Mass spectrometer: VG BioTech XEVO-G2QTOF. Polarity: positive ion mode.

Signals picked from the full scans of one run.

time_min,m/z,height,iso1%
10.99,509.406,4.7e2,-
10.99,125.062,4.2e2,-
10.99,465.369,3.9e2,-
10.99,466.388,3.7e2,-
10.99,341.208,3.5e2,-
10.99,197.117,6.2e2,-
10.99,190.958,6.2e2,-
10.99,319.287,5.9e2,-
10.99,125.060,4.8e2,-
10.99,182.191,4.1e2,-
10.99,264.245,3.7e2,-
10.99,316.203,3.7e2,-
11.00,279.160,6.1e2,-
11.00,527.438,5.3e2,-
11.00,299.202,5.1e2,-
11.00,391.288,5.0e2,-
11.00,391.281,5.7e2,-
11.00,382.243,4.3e2,-
11.00,336.312,3.3e2,-
11.00,282.280,5.5e2,-
11.00,422.356,4.4e2,-
11.00,378.331,6.3e2,-
11.00,469.398,4.8e2,-
11.00,297.082,4.4e2,27
11.01,183.149,5.0e2,-
11.01,133.083,4.9e2,-
11.01,320.294,4.7e2,-
11.01,378.328,4.4e2,-
11.01,289.181,3.7e2,-
11.01,394.352,6.9e2,-
11.01,251.186,6.2e2,-
11.01,139.127,4.9e2,-
11.01,223.062,4.4e2,-
11.01,89.061,4.3e2,-
11.01,88.076,3.6e2,-
11.01,364.346,7.5e2,-
11.01,174.131,4.1e2,-
11.01,467.414,5.3e2,-
11.01,425.367,4.7e2,-
11.01,275.259,4.5e2,-
11.01,446.121,3.7e2,-
11.01,179.070,3.3e2,-
11.02,483.408,5.3e2,-
11.02,103.958,3.9e2,-
11.02,127.124,3.7e2,-
11.02,378.355,5.7e2,-
11.02,151.098,6.5e2,-
11.02,175.134,3.9e2,-
11.02,339.345,4.3e2,-
11.02,615.489,4.0e2,-
11.02,423.386,3.6e2,-
11.02,195.124,3.5e2,-
11.02,133.087,6.2e2,-
11.02,702.540,5.8e2,-
11.02,199.182,4.9e2,-
11.02,174.128,7.1e2,-
11.03,382.318,6.3e2,-
11.03,279.159,4.4e2,-
11.03,166.135,3.2e2,-
11.03,251.183,6.2e2,-
11.03,316.206,4.7e2,-
11.04,354.287,5.0e2,-
11.04,263.238,3.8e2,-
11.04,468.382,3.6e2,-
11.04,200.203,3.6e2,-
11.04,142.098,4.4e2,-
11.04,249.151,3.8e2,-
11.04,130.160,3.5e2,-
11.04,352.322,7.2e2,-
11.04,407.259,6.4e2,35
11.04,617.387,4.8e2,-
11.04,197.117,3.4e2,-
11.04,289.179,3.3e2,-
11.05,661.413,7.3e2,-
11.05,633.423,4.7e2,-
11.05,581.397,4.3e2,49
11.05,299.198,4.0e2,-
11.05,662.417,7.1e2,37
11.05,587.412,4.7e2,-
11.05,597.390,4.6e2,-
11.05,634.423,3.6e2,-
11.05,299.205,3.4e2,-
11.05,363.308,6.3e2,-
11.05,661.403,5.0e2,-
11.05,133.086,4.2e2,-
11.05,571.451,4.0e2,-
11.05,509.411,4.0e2,-
11.05,171.101,4.0e2,-
11.05,645.409,3.7e2,-
11.05,317.212,6.2e2,-
11.05,352.325,5.8e2,-
11.05,631.404,4.9e2,61
11.05,316.202,4.6e2,-
11.05,633.411,4.4e2,-
11.05,598.407,4.0e2,-
11.05,663.430,3.9e2,-
11.05,382.247,5.7e2,-
11.05,341.212,4.9e2,-
11.05,158.098,3.3e2,-
11.05,407.341,3.2e2,-
